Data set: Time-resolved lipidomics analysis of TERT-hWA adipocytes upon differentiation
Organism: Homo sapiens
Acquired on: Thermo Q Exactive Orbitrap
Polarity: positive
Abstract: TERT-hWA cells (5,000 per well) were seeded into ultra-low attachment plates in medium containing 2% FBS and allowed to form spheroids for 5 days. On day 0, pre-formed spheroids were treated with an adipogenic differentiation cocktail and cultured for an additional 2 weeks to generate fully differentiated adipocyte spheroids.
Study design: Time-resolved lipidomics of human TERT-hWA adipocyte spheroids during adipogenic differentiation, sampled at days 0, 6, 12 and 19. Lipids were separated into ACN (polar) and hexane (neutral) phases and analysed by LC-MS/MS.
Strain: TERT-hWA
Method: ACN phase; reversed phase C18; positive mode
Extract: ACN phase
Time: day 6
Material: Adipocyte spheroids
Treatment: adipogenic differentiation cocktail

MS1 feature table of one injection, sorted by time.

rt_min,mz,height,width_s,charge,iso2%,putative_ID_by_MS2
10.86,701.4097,3.4e6,16,1,14,
10.86,1075.7125,2.2e5,16,1,-,
10.86,721.5074,1.6e5,14,-,-,
10.86,708.4600,1.6e5,11,-,-,
10.91,610.1845,8.1e6,14,1,38,
11.22,731.4689,2.6e5,11,1,-,
11.22,550.2185,2.1e5,13,1,-,
11.27,786.6015,7.8e6,29,1,14,PC 36:2; C44H84NO8P [M+H]+
11.27,808.5837,6.2e5,32,1,-,
11.27,537.3958,3.5e5,16,1,-,
11.27,750.5432,2.3e5,13,-,-,
11.27,532.4405,1.8e5,16,-,-,
11.31,560.5024,3.3e5,13,1,-,
11.31,538.5205,2.9e5,13,1,-,Cer 34:1;O2; C34H67NO3 [M+H]+
11.36,760.5861,1.5e7,29,1,13,C42H82NO8P [M+H]+
11.36,782.5680,1.2e6,27,1,-,C42H82NNaO8P+
11.36,744.5556,6.0e5,19,1,-,
11.36,850.5552,2.4e5,27,1,-,
11.40,810.6016,6.6e5,32,1,-,C46H84NO8P [M+H]+
11.45,718.5398,7.7e5,19,1,-,
11.45,731.6074,2.1e5,29,1,-,SM 36:1;O2; C41H83N2O6P [M+H]+
11.49,734.5708,4.3e6,32,1,11,
11.49,756.5530,3.4e5,32,1,-,
11.53,768.5551,7.6e5,16,1,13,
11.89,624.6411,2.7e5,19,1,-,
11.93,537.5363,1.3e7,16,1,7,
11.93,559.5181,7.0e6,16,1,7,
11.93,582.5940,5.1e6,16,1,8,
11.93,638.6567,7.3e5,16,1,11,
11.93,575.4921,5.6e5,19,1,-,
11.93,568.5786,2.1e5,16,1,-,
11.93,610.6254,1.6e5,16,1,-,
11.93,1096.0472,1.6e5,11,1,-,
12.02,684.2039,1.2e7,13,1,50,
12.11,774.6017,3.0e5,51,-,-,
12.20,752.5601,7.4e5,16,1,11,C43H79NO7P+
12.20,702.5440,3.3e5,19,1,-,
12.24,744.5911,2.4e5,40,1,-,
12.24,679.4319,1.8e5,13,1,-,
12.34,744.1712,4.1e5,16,1,48,
12.52,746.6065,2.9e5,46,1,-,
12.56,624.2372,3.8e6,16,1,37,
12.74,814.6330,2.5e5,46,1,24,PC 38:2; C46H88NO8P [M+H]+
12.83,811.6697,2.1e5,43,1,-,
12.92,746.5701,4.2e5,19,1,-,
13.06,788.6171,1.4e6,40,1,14,PC 36:1; C44H86NO8P [M+H]+
13.10,531.4780,2.3e5,16,1,-,
13.15,548.5046,1.6e7,16,1,8,C35H66NO3+
13.15,569.4337,6.2e6,19,1,8,
13.15,576.5356,5.2e6,19,1,9,
13.15,553.4598,2.3e6,19,1,7,
13.15,475.4154,5.2e5,16,1,-,
13.15,562.5203,2.8e5,16,1,-,
13.19,762.6004,1.9e5,48,1,-,
13.23,758.2224,7.0e6,13,1,59,
13.50,565.5674,6.3e6,19,1,8,
13.50,587.5492,3.8e6,19,1,8,
13.50,610.6252,2.1e6,19,1,9,
13.50,666.6880,3.8e5,19,1,-,
13.50,603.5230,3.2e5,19,1,-,
13.50,643.5278,2.6e5,19,1,-,
13.50,638.5725,1.8e5,16,1,-,
13.59,617.5122,1.6e5,19,1,-,
13.63,818.1894,2.1e5,19,1,59,
13.86,698.2558,6.8e6,16,1,49,
13.86,726.2869,2.2e5,16,1,54,
14.17,813.6856,3.8e5,62,1,17,SM 42:2;O2; C47H93N2O6P [M+H]+
14.39,832.2417,2.2e6,13,1,67,
14.39,429.2408,6.5e5,946,-,-,
14.43,647.4597,3.8e6,16,1,11,
14.75,787.6698,1.9e5,46,1,-,
14.97,772.2747,2.7e6,16,1,56,
15.06,593.5989,1.1e6,22,1,9,
15.06,615.5807,7.0e5,22,1,10,
15.06,638.6569,3.4e5,24,1,-,
15.38,906.2606,5.2e5,13,1,76,
16.04,846.2937,5.4e5,16,1,64,
16.26,815.7013,2.1e5,61,-,-,
16.31,980.2795,1.7e5,14,1,84,
18.75,702.8644,2.9e5,906,-,-,
19.24,359.2408,1.8e5,857,-,-,
19.37,317.1153,2.0e5,898,-,-,
19.42,351.0997,2.8e5,941,-,-,
19.68,430.9144,1.4e6,962,-,-,
19.68,490.8700,1.8e5,962,-,-,
19.68,705.5833,1.7e5,21,1,-,
19.82,634.8769,4.2e5,946,-,-,
20.22,498.9020,9.2e5,960,-,-,
20.26,770.8518,2.3e5,850,-,-,
20.30,566.8895,6.3e5,951,-,-,
20.48,828.8106,1.6e5,879,-,-,
20.57,760.8230,2.1e5,908,-,-,
20.57,905.7574,1.8e5,21,1,-,
20.61,900.8030,1.9e5,16,1,-,
20.70,874.7865,2.2e5,19,1,-,
20.75,879.7423,2.3e5,21,1,31,
21.10,556.8607,4.4e5,962,-,-,
21.23,692.8356,2.7e5,943,-,-,
21.37,624.8482,3.3e5,949,-,-,
21.50,902.8179,2.9e5,21,1,27,TG 54:3; C57H104O6 [M+NH4]+
21.50,907.7736,2.9e5,21,1,-,
21.63,881.7575,2.4e5,19,1,-,
21.67,876.8019,2.8e5,19,1,18,TG 52:2; C55H102O6 [M+NH4]+
22.87,546.8320,1.7e5,985,-,-,
26.85,330.2195,2.7e5,1326,-,-,
26.94,314.2692,2.0e5,950,-,-,
27.16,548.5046,3.5e6,498,1,9,C35H66NO3+
27.16,369.1254,6.9e5,777,-,-,C21H22O4P+
27.16,419.3161,6.0e5,705,-,-,C26H43O4+
27.16,313.1928,5.6e5,838,1,-,
27.16,255.1594,3.1e5,748,-,-,
27.16,330.0088,3.1e5,711,-,-,
27.16,764.5750,2.1e5,567,-,-,
27.25,294.1551,2.1e5,835,-,-,
27.33,251.1856,6.5e5,1221,-,-,C12H27O5+
27.33,297.2425,3.3e5,926,-,-,C18H33O3+
27.38,329.0053,2.8e6,851,-,-,
27.38,328.0118,3.1e5,655,-,-,
27.38,272.1860,2.3e5,841,-,-,
27.38,279.2321,1.6e5,843,-,-,
27.42,475.4154,1.8e5,387,-,-,
27.47,259.1907,5.3e5,835,-,-,
27.47,378.2491,3.6e5,750,-,-,
27.47,403.2331,1.9e5,642,-,-,
27.47,272.1495,1.7e5,684,-,-,
27.51,289.2740,2.6e5,846,-,-,
27.51,584.4740,1.8e5,913,-,-,
27.55,391.2847,8.9e6,785,1,2,
27.55,304.2485,7.6e5,660,-,-,
27.55,562.3664,1.8e5,684,-,-,
27.60,288.9555,4.6e5,501,-,-,
27.60,399.2297,2.9e5,785,-,-,
27.60,329.1575,1.6e5,758,-,-,
27.77,284.9614,1.5e6,501,-,-,C6H12Cl3O4P [M+H]+
27.82,371.3160,7.6e5,838,-,-,C22H43O4+
27.82,354.2855,4.4e5,924,-,-,
27.86,271.1460,4.2e5,716,-,-,
27.86,361.2224,4.0e5,689,1,-,Tributyl citrate; C18H32O7 [M+H]+
27.86,262.9129,2.0e5,360,-,-,
27.86,363.2531,2.0e5,668,-,-,
27.86,269.2478,1.8e5,897,-,-,
27.86,330.9002,1.8e5,405,-,-,
27.86,492.4419,1.7e5,238,-,-,
27.91,331.0024,8.8e5,849,-,-,
27.95,327.0783,1.3e6,830,1,-,
27.95,291.2532,2.2e5,1020,-,-,
28.04,327.0084,3.0e6,870,-,-,
28.04,280.1627,1.3e6,777,-,-,
28.04,251.0004,2.1e5,655,-,-,
28.04,363.1719,2.0e5,889,-,-,
28.04,439.3829,1.8e5,964,-,-,
28.08,313.1437,3.2e6,870,-,-,
28.08,420.3196,1.8e5,581,-,-,
28.26,251.0470,4.4e5,822,-,-,
28.26,350.3268,4.1e5,1301,-,-,C19H44NO4+
28.30,277.1286,5.6e5,897,-,-,C12H21O7+
28.30,267.1958,3.1e5,956,-,-,
28.30,319.2246,2.0e5,972,-,-,
28.35,308.2798,3.7e5,1250,-,-,
28.39,492.4055,5.3e5,666,1,-,C30H54NO4+
28.39,526.4323,4.5e5,1285,-,-,C27H60NO8+
28.44,482.4059,5.5e5,1255,-,-,C25H56NO7+
28.48,478.3899,3.2e5,681,-,-,
28.61,314.1470,7.0e5,785,-,-,
28.70,265.2166,2.0e5,750,-,-,
28.84,414.3133,1.7e5,615,-,-,
29.01,614.4846,2.2e5,1049,-,-,
29.06,264.2537,2.4e5,1017,-,-,
29.15,545.3399,3.7e5,634,-,-,
29.15,334.1863,1.6e5,562,-,-,
29.19,279.1594,7.3e6,835,-,-,C16H23O4+
29.23,372.3196,1.9e5,772,-,-,
29.28,468.3902,3.4e5,1177,-,-,
29.28,253.1801,1.8e5,835,-,-,
29.32,273.1849,3.5e5,782,-,-,
29.41,331.2027,2.5e5,554,-,-,
29.59,286.9585,1.4e6,501,-,-,
29.59,287.2219,4.5e5,636,-,-,
29.63,313.1623,1.7e5,940,-,-,
29.76,267.1723,4.0e5,1177,-,-,
29.81,275.2585,2.8e5,1001,-,-,
30.20,570.4586,3.1e5,1111,-,-,C29H64NO9+
30.20,370.1289,1.7e5,559,-,-,
30.29,318.1914,2.1e5,867,-,-,
30.43,283.2634,5.1e5,1388,-,-,
30.69,553.4599,7.5e5,504,-,-,
30.82,267.1206,1.9e5,878,-,-,
31.13,466.8755,1.7e5,429,-,-,
31.22,311.1469,2.0e5,908,-,-,
31.35,398.8879,1.8e5,427,-,-,
31.40,269.1363,2.2e5,851,-,-,
31.44,383.2045,7.3e5,1169,-,-,
31.53,556.4428,2.2e5,1167,-,-,
31.66,425.2152,2.0e5,1148,-,-,
31.66,255.2321,1.9e5,846,-,-,
31.71,410.8567,2.7e5,1258,-,-,
31.71,285.1312,1.8e5,684,-,-,
31.79,271.1155,2.0e5,716,-,-,
31.84,437.8757,1.8e5,1068,-,-,
31.88,341.1575,1.7e5,697,-,-,
31.88,281.1735,1.7e5,1057,-,-,
31.93,414.2702,1.2e6,1239,1,-,
31.93,350.9874,2.3e5,814,-,-,
31.93,478.8444,2.1e5,278,-,-,
31.93,299.1469,1.7e5,785,-,-,
31.93,600.4688,1.7e5,1033,-,-,
31.97,284.9104,3.5e5,1183,-,-,
31.97,554.4632,3.0e5,467,-,-,
32.15,342.8690,2.0e5,1009,-,-,
32.15,349.0604,1.6e5,875,-,-,
32.19,348.9904,2.5e5,865,-,-,
32.24,438.3795,6.0e5,1296,-,-,C23H52NO6+
32.24,309.2040,2.5e5,782,-,-,
32.24,412.8536,1.8e5,1183,-,-,
32.28,335.1256,1.2e6,1148,-,-,
32.28,302.1447,4.4e5,996,-,-,
32.28,269.2095,2.0e5,1140,-,-,
32.32,512.4165,2.9e5,1183,-,-,C26H58NO8+
32.41,336.1290,2.7e5,1062,-,-,
32.46,327.1417,1.8e5,817,-,-,
32.46,384.2080,1.6e5,1044,-,-,
32.50,311.9294,2.4e5,276,-,-,
32.55,301.1413,2.5e6,1049,-,-,
32.55,420.8854,1.0e6,215,-,-,
32.55,352.8978,8.2e5,281,-,-,
32.55,340.9291,5.1e5,435,-,-,
32.55,272.9417,3.8e5,413,-,-,
32.55,447.9046,3.4e5,201,-,-,
32.55,379.9169,3.4e5,244,-,-,
32.55,476.9044,3.3e5,260,1,-,
32.55,422.8822,2.8e5,212,-,-,
32.55,515.8923,2.7e5,175,-,-,
32.55,354.8947,2.6e5,255,-,-,
32.59,488.8731,8.6e5,172,-,-,
32.59,556.8606,7.0e5,98,-,-,
32.59,624.8480,5.7e5,66,-,-,
32.59,299.1105,5.0e5,1052,-,-,
32.59,692.8355,4.4e5,53,-,-,
32.59,255.0590,4.3e5,1070,-,-,
32.59,760.8229,4.1e5,16,-,-,
32.59,408.9168,4.0e5,278,-,-,
32.59,326.3785,3.3e5,514,1,-,
32.59,896.7968,3.3e5,11,-,-,
32.59,828.8101,3.2e5,16,-,-,
32.59,544.8920,2.9e5,180,1,-,
32.59,765.8374,2.9e5,11,-,-,
32.59,612.8793,2.5e5,50,-,-,
32.59,490.8699,2.4e5,175,-,-,
32.59,583.8797,2.2e5,104,-,-,
32.59,558.8575,2.2e5,85,-,-,
32.59,964.7842,2.2e5,13,-,-,
32.59,867.8178,2.1e5,11,-,-,
32.59,663.8558,2.0e5,8,-,-,
32.59,651.8672,1.9e5,40,-,-,
32.59,719.8548,1.8e5,13,-,-,
32.59,626.8452,1.8e5,40,-,-,
32.59,762.8206,1.7e5,11,-,-,
32.59,629.8634,1.6e5,19,-,-,
32.64,362.9265,1.7e7,11,1,2,
32.64,430.9143,1.6e7,11,1,2,
32.64,498.9018,1.2e7,11,1,3,
32.64,294.9392,8.9e6,11,1,-,
32.64,566.8893,8.6e6,11,1,3,
32.64,634.8767,6.8e6,11,1,3,
32.64,702.8641,6.0e6,11,1,4,
32.64,770.8515,4.5e6,11,1,3,
32.64,838.8390,3.5e6,11,1,3,
32.64,906.8264,2.7e6,11,1,3,
32.64,974.8141,2.1e6,11,1,-,
32.64,736.8579,1.6e6,11,1,-,
32.64,1042.8017,1.5e6,11,1,-,
32.64,804.8453,1.4e6,11,1,-,
32.64,668.8705,1.2e6,11,1,-,
32.64,872.8326,1.2e6,8,1,-,
32.64,1110.7893,9.7e5,11,1,-,
32.64,940.8201,8.1e5,8,-,-,
32.64,273.1676,8.0e5,149,1,-,
32.64,1178.7771,6.0e5,8,1,-,
32.64,1076.7957,6.0e5,8,-,-,
32.64,1008.8080,5.6e5,8,-,-,
32.64,324.2172,4.7e5,16,-,-,
32.64,600.8832,4.2e5,11,-,-,
32.64,839.3408,4.0e5,8,2,-,
32.64,703.3656,3.8e5,8,-,-,
32.64,771.3533,3.6e5,8,-,-,
32.64,805.3466,3.6e5,8,-,-,
32.64,907.3283,3.0e5,8,2,-,
32.64,833.8251,3.0e5,11,-,-,
32.64,873.3348,2.9e5,8,2,-,
32.64,799.8313,2.7e5,11,-,-,
32.64,737.3592,2.7e5,8,2,-,
32.64,941.3219,2.7e5,8,-,-,
32.64,731.8438,2.4e5,11,-,-,
32.64,669.3722,2.3e5,8,2,-,
32.64,1144.7843,2.2e5,11,-,-,
32.64,697.8503,2.2e5,19,-,-,
32.64,975.3158,1.9e5,8,2,-,
32.64,1009.3094,1.8e5,8,-,-,
32.64,257.1363,1.7e5,21,-,-,
32.64,635.3784,1.6e5,8,-,-,
32.64,261.1311,1.6e5,13,-,-,
32.68,378.9006,8.8e5,11,-,-,
32.68,300.8955,8.2e5,11,-,-,
32.68,446.8882,8.0e5,11,-,-,
32.68,368.8830,7.4e5,11,-,-,
32.68,436.8707,6.8e5,11,-,-,
32.68,514.8760,5.6e5,11,-,-,
32.68,504.8585,5.6e5,8,-,-,
32.68,310.9130,5.2e5,11,-,-,
32.68,572.8464,4.2e5,22,-,-,
32.68,582.8632,4.0e5,11,-,-,
32.68,351.0996,3.6e5,22,1,-,
32.68,650.8506,3.4e5,11,-,-,
32.68,640.8339,3.0e5,22,-,-,
32.68,708.8207,3.0e5,19,-,-,
32.68,718.8383,2.7e5,14,-,-,
32.68,786.8259,2.5e5,11,-,-,
32.68,744.8452,2.4e5,11,-,-,
32.68,812.8321,2.1e5,14,-,-,
32.68,776.8075,2.1e5,19,-,-,
32.68,778.8382,2.0e5,11,2,-,
32.68,710.8510,2.0e5,11,2,-,
32.68,844.7944,1.9e5,19,-,-,
32.68,914.8145,1.9e5,11,2,-,
32.68,912.7816,1.8e5,11,-,-,
32.68,854.8129,1.8e5,11,-,-,
32.68,705.8421,1.8e5,8,-,-,
32.68,875.8099,1.7e5,14,-,-,
32.68,922.8008,1.6e5,14,1,-,
32.68,909.8029,1.6e5,14,-,-,
32.77,271.0332,2.0e5,27,-,-,
